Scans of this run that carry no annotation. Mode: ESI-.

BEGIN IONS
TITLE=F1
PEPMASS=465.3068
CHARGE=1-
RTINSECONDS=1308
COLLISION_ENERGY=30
52.6505 12
59.0137 100
79.3785 12
79.5037 11
343.8103 11
405.2884 49
END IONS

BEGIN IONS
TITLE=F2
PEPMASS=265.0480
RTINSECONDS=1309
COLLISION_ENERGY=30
72.0513 15
121.0296 100
124.9417 18
158.1653 17
END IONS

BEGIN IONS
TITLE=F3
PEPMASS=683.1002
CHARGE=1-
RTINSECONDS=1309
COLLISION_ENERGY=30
106.5888 96
131.2185 81
340.4301 100
END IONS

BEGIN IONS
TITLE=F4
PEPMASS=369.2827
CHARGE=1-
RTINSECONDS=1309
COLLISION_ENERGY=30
59.0138 25
99.0086 34
141.0168 24
287.9926 17
369.2813 100
END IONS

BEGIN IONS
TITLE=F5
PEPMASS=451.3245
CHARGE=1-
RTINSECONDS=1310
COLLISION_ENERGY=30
56.1409 10
114.2569 9
121.0296 100
287.9991 13
445.9445 12
END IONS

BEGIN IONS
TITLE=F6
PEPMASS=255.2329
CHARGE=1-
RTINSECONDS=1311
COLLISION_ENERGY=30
255.1614 1
255.2040 3
255.2328 100
255.2870 1
255.3036 1
END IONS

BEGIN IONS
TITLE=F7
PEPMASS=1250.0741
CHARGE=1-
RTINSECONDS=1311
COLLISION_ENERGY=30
150.3366 7
255.2328 90
283.2642 100
284.2682 8
END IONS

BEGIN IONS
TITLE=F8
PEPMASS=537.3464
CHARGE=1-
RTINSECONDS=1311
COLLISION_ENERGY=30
59.0139 100
76.5552 48
88.4897 46
447.2413 51
477.3278 83
END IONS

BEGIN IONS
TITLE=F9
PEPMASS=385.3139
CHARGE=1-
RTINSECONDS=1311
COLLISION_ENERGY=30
64.7222 38
111.2701 47
126.6224 45
369.2841 100
END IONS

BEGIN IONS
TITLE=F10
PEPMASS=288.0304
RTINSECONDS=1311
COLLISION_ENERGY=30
59.0139 100
203.9729 15
227.9731 16
228.9806 4
END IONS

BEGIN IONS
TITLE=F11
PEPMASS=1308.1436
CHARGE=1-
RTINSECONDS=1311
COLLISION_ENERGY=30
175.3312 71
545.3563 95
1034.2268 100
END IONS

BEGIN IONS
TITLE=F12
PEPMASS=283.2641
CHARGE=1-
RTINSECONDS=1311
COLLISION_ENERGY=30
283.1829 1
283.1979 1
283.2642 100
283.3292 1
283.3461 1
END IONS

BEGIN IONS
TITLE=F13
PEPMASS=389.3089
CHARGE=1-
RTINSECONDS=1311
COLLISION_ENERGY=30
59.0138 100
END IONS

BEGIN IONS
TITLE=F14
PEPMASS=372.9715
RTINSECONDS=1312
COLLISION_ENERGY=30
59.0137 21
61.9883 100
143.9917 43
144.9120 11
202.9925 12
235.1487 13
END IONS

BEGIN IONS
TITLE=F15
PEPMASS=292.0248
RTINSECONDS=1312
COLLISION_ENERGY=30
50.9333 12
59.0137 26
61.9882 100
139.9959 12
193.1604 21
248.2024 35
END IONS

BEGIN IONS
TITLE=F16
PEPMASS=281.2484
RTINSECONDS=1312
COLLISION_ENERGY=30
116.9723 1
281.2487 100
END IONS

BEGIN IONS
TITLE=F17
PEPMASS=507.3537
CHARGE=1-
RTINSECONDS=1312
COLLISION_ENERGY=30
59.0139 100
65.0831 21
88.4399 20
110.7224 19
138.5886 22
210.6888 22
END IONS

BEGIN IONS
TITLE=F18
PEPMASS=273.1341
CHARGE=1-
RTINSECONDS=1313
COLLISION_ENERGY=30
54.3447 56
75.5080 50
122.4651 51
166.5872 57
271.5225 59
273.1363 100
END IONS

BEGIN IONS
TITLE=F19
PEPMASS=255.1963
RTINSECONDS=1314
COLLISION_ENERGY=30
255.2329 100
END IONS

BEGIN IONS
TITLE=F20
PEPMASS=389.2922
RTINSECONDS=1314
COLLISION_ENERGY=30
59.0138 100
END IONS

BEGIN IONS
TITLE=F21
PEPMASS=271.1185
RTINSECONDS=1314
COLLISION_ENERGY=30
53.2312 54
83.8677 48
120.4251 50
181.6675 50
271.1206 100
END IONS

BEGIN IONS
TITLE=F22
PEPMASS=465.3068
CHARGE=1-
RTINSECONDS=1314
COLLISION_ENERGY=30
59.0138 100
111.8487 12
292.7951 12
405.2875 46
END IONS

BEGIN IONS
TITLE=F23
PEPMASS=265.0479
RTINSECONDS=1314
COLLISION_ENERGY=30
59.0139 14
64.9453 12
121.0296 100
END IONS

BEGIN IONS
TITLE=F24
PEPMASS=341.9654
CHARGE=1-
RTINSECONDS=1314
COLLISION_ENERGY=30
61.9884 12
68.9959 13
112.9855 100
230.9292 9
END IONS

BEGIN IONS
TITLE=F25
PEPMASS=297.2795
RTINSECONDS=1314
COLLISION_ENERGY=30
59.9123 13
121.0294 36
212.0929 18
297.2817 100
END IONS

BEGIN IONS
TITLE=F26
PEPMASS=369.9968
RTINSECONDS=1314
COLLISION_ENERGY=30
59.0139 100
99.0089 51
141.0172 60
263.2237 33
287.9960 35
346.8194 35
END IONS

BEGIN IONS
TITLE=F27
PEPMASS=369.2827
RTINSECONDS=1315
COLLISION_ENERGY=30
59.0140 31
62.0524 14
98.8660 17
99.0086 39
308.1765 15
369.2827 100
END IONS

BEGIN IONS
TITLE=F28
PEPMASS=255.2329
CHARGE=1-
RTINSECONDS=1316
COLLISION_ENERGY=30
255.1618 1
255.2047 3
255.2328 100
255.2876 1
255.3032 1
END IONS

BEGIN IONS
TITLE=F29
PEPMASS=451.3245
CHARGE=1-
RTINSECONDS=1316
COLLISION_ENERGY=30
83.1849 15
96.2848 11
101.2602 13
121.0294 100
259.8567 13
END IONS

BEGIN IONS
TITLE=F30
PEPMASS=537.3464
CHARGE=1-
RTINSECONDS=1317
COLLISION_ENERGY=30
59.0138 100
279.3206 38
347.7244 42
477.3239 98
END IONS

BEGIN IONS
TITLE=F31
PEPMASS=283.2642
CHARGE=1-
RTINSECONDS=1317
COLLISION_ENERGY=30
283.1829 1
283.2641 100
283.3468 1
END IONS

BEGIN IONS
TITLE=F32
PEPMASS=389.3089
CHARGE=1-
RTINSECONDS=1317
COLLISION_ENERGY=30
59.0138 100
END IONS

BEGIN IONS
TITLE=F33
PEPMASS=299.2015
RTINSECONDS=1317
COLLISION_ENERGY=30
59.0139 62
89.9270 19
116.1582 18
213.9568 23
217.0037 50
299.1982 100
END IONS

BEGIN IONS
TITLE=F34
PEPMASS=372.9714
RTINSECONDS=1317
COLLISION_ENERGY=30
59.0139 18
61.9882 100
93.9806 13
111.0213 12
143.9919 32
251.0115 14
END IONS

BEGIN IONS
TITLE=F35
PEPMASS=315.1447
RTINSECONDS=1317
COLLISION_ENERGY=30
59.0141 93
61.9887 100
67.0827 80
88.0102 74
262.8323 78
297.2061 78
END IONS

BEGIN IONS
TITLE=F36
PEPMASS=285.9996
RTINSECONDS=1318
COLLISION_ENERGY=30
59.0138 100
201.9777 16
225.9810 12
END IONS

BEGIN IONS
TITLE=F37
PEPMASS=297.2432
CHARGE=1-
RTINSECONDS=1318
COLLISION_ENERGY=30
121.0296 22
297.2439 100
END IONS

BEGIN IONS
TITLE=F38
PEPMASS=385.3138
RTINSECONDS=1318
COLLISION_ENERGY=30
59.0137 34
242.0769 32
369.2849 100
385.3099 45
END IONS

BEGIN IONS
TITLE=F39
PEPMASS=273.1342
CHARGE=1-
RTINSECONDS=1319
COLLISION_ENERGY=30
59.0137 43
76.8870 41
110.9678 45
177.0054 45
255.9334 40
273.1362 100
END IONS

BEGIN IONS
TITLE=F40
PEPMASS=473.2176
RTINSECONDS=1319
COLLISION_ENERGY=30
59.0140 100
108.8929 45
END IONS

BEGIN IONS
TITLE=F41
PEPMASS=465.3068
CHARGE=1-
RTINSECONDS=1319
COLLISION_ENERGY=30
59.0139 100
59.4355 10
66.0912 10
405.2885 39
END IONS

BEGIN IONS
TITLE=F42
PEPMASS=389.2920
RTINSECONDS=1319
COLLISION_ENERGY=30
59.0138 100
END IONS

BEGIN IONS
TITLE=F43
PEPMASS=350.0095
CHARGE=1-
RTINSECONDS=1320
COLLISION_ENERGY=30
55.6352 14
58.1379 14
59.0139 38
101.1954 14
121.0293 100
131.1378 13
END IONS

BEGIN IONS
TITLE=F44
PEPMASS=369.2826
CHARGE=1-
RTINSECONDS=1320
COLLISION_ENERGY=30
59.0139 32
75.9993 20
99.0089 36
110.0294 18
125.9339 17
141.0171 20
165.0131 19
214.9644 16
369.2840 100
END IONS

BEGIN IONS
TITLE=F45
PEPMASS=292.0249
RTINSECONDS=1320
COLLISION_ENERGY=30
59.0138 26
61.9884 100
72.9339 9
193.1596 27
214.7801 11
215.9008 10
247.1681 10
248.2027 42
END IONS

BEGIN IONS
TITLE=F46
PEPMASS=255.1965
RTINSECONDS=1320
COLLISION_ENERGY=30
255.2040 3
255.2328 100
255.3016 1
END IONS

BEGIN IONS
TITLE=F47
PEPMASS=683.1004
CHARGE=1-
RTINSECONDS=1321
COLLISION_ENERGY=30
104.1545 100
138.4147 94
162.7793 92
640.7762 97
END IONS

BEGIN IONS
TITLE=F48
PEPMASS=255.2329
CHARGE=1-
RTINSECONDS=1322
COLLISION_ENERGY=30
255.1618 1
255.2039 3
255.2329 100
255.2870 1
255.3037 1
END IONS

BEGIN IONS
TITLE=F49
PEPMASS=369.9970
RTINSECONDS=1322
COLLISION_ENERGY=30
59.0139 100
99.0087 54
105.1177 27
END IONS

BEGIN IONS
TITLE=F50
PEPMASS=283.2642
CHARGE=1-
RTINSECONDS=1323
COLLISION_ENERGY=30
283.1833 1
283.2643 100
283.3291 1
283.3469 1
END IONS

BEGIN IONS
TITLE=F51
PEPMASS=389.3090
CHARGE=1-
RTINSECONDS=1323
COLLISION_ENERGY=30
59.0138 100
END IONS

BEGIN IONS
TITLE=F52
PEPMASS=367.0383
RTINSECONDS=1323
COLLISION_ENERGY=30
103.9197 19
121.0293 100
160.9004 19
203.0327 32
267.1042 19
284.2683 27
END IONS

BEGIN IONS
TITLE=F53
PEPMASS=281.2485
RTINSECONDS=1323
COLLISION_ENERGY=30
116.9724 1
281.2487 100
END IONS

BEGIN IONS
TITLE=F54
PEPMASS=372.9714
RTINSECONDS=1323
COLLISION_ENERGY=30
59.0139 13
61.9882 100
124.8991 10
143.9917 34
END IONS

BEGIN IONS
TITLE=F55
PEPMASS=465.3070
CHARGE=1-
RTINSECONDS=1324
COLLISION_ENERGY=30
57.8248 12
59.0138 100
62.2723 12
78.5983 11
122.2995 10
405.2888 36
END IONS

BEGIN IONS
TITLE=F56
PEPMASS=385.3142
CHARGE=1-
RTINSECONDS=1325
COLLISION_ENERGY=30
56.1865 27
102.0659 35
129.5897 29
154.5482 38
213.3575 33
369.2860 100
END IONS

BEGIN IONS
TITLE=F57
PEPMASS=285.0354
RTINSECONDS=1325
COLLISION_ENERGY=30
59.0139 38
100.8666 8
121.0295 100
203.0325 25
END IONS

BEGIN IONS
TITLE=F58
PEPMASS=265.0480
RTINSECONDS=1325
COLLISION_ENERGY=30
51.3276 11
74.5058 12
90.4883 14
121.0295 100
END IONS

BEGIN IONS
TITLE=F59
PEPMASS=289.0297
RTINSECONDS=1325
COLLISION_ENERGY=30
59.0138 100
60.0170 11
61.9883 6
186.9634 4
204.9741 9
228.9742 12
229.9821 4
END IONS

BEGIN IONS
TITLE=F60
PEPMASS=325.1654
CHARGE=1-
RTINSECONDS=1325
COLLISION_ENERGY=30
61.9884 100
78.0104 77
94.9959 75
151.1330 87
282.0713 89
314.1691 77
END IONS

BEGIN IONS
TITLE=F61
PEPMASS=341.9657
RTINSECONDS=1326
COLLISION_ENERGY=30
61.9882 17
68.9959 27
112.9853 100
310.0226 15
END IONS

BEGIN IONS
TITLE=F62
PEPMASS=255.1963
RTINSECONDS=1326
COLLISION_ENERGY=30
255.2042 3
255.2329 100
END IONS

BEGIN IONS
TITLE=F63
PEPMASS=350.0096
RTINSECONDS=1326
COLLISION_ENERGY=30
59.0139 51
61.9883 45
121.0294 100
147.1195 19
END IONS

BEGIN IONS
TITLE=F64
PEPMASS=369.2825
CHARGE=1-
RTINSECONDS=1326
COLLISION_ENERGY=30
59.0136 32
99.0090 35
157.1801 15
369.2835 100
END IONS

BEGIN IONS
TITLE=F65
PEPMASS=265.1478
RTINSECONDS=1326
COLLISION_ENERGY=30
70.9714 14
121.0293 100
249.8064 13
265.1474 43
END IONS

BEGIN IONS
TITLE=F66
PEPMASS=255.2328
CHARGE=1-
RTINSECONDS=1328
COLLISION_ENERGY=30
255.1618 1
255.2047 3
255.2329 100
255.2874 1
255.3032 1
END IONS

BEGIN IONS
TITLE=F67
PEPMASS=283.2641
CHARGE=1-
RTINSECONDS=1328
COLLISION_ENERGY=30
283.1828 1
283.2642 100
283.3466 1
END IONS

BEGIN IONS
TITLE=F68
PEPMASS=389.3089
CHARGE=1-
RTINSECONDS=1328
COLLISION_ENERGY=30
59.0138 100
END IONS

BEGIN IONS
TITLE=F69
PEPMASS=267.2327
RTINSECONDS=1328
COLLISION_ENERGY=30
64.8958 5
267.2330 100
END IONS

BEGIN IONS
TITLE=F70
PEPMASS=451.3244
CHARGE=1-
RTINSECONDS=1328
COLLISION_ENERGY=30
57.5070 9
60.9030 9
65.8256 8
67.7169 8
73.6433 9
81.3172 10
121.0295 100
END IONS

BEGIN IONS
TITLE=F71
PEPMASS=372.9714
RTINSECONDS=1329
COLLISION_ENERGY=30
59.0140 16
61.9882 100
62.1196 11
87.5697 10
99.1532 10
143.9918 30
194.3054 12
END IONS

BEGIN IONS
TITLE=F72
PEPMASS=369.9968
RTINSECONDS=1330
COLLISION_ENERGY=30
59.0138 100
99.0086 57
141.0174 48
END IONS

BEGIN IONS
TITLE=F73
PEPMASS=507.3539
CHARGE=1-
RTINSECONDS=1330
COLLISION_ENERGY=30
59.0138 100
59.4060 21
99.6957 19
END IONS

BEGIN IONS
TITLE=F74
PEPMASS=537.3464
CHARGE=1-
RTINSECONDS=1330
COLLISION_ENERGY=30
59.0139 90
365.1699 55
455.9504 51
477.3237 100
END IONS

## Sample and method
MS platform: Thermo Orbitrap ID-X Tribrid
Preparation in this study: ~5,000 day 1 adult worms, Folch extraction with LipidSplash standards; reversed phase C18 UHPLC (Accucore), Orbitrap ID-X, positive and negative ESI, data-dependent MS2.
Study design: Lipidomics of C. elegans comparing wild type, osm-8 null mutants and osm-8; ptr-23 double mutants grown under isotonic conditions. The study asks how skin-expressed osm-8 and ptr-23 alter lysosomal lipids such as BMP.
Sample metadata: run type: pooled QC; method: negative mode lipidomics, C18; material: Worms; chromatography: Reversed phase; Thermo Accucore Vanquish C18+ UHPLC (100 x 2.1mm, 1.5um)
Project: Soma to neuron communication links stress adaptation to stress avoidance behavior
